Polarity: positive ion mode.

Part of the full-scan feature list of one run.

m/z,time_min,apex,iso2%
108.967,11.80,5.1e0,-
140.998,11.81,2.1e1,-
335.263,11.81,1.3e1,-
498.398,11.81,1.0e1,-
102.511,11.81,4.1e0,-
110.021,11.82,3.8e1,-
117.962,11.82,8.1e0,-
213.891,11.82,5.1e0,-
183.979,11.82,5.1e0,-
303.884,11.82,4.1e0,-
522.280,11.83,1.9e1,-
130.968,11.83,1.5e1,-
137.967,11.84,1.1e1,-
507.274,11.84,5.0e0,-
115.969,11.85,3.3e1,-
102.127,11.85,9.1e0,-
110.523,11.85,6.1e0,-
158.002,11.85,6.1e0,-
146.982,11.85,4.1e0,-
128.958,11.86,2.5e1,-
182.977,11.86,4.2e1,-
101.010,11.87,8.9e0,-
101.508,11.88,1.0e1,-
616.485,11.88,9.1e0,-
163.989,11.88,8.1e0,-
151.979,11.88,6.1e0,-
171.997,11.88,5.1e0,-
178.995,11.89,9.1e0,-
149.949,11.89,7.2e0,-
145.959,11.90,2.1e1,-
112.520,11.90,1.8e1,-
185.989,11.90,9.1e0,-
114.981,11.91,8.1e0,-
542.429,11.91,1.0e1,-
109.521,11.91,5.1e0,-
186.988,11.92,2.3e1,-
522.284,11.92,1.5e1,-
114.019,11.92,4.7e0,-
112.517,11.93,1.9e1,-
165.992,11.94,1.7e1,-
185.983,11.94,1.2e1,-
142.994,11.94,1.2e1,-
241.888,11.95,2.2e1,-
437.359,11.95,1.2e1,-
256.923,11.95,7.1e0,-
108.963,11.95,6.1e0,-
359.270,11.95,4.8e0,-
423.331,11.96,3.2e1,-
313.240,11.96,3.0e1,-
468.395,11.96,1.6e1,-
171.991,11.96,5.1e0,-
201.010,11.97,1.9e1,-
511.390,11.97,7.1e0,-
101.510,11.97,5.8e0,-
167.988,11.97,5.1e0,-
247.227,11.97,4.1e0,-
155.975,11.97,4.1e0,-
402.302,11.97,2.1e1,-
154.965,11.97,1.2e1,-
130.971,11.98,1.2e1,-
241.897,11.99,2.3e1,-
467.371,11.99,1.3e1,-
100.013,12.00,1.2e1,-
101.069,12.01,5.2e0,-
336.297,12.02,2.7e1,-
322.299,12.02,1.3e1,-
101.507,12.02,6.1e0,-
523.265,12.02,4.1e0,-
415.301,12.03,3.5e1,-
112.521,12.03,1.7e1,-
124.969,12.03,9.1e0,-
284.912,12.03,5.1e0,-
113.021,12.04,2.1e1,-
241.889,12.04,2.0e1,-
424.363,12.05,3.2e1,-
186.972,12.05,2.5e1,-
393.329,12.05,2.0e1,-
165.991,12.05,1.7e1,-
367.336,12.05,1.5e1,-
110.522,12.05,5.1e0,-
396.331,12.06,3.9e1,-
498.392,12.06,2.7e1,-
349.301,12.06,1.9e1,-
372.285,12.06,8.1e0,-
349.293,12.07,2.1e1,-
142.998,12.07,1.0e1,-
416.312,12.08,9.6e0,-
178.990,12.08,9.1e0,-
159.964,12.08,8.1e0,-
242.891,12.08,7.1e0,-
108.964,12.08,6.1e0,-
180.991,12.08,6.0e0,-
109.527,12.08,5.1e0,-
460.315,12.08,4.3e0,-
224.990,12.08,4.1e0,-
423.331,12.09,1.8e1,-
101.074,12.09,1.2e1,-
573.438,12.09,8.4e0,-
577.401,12.09,6.1e0,-
262.150,12.10,1.0e1,-
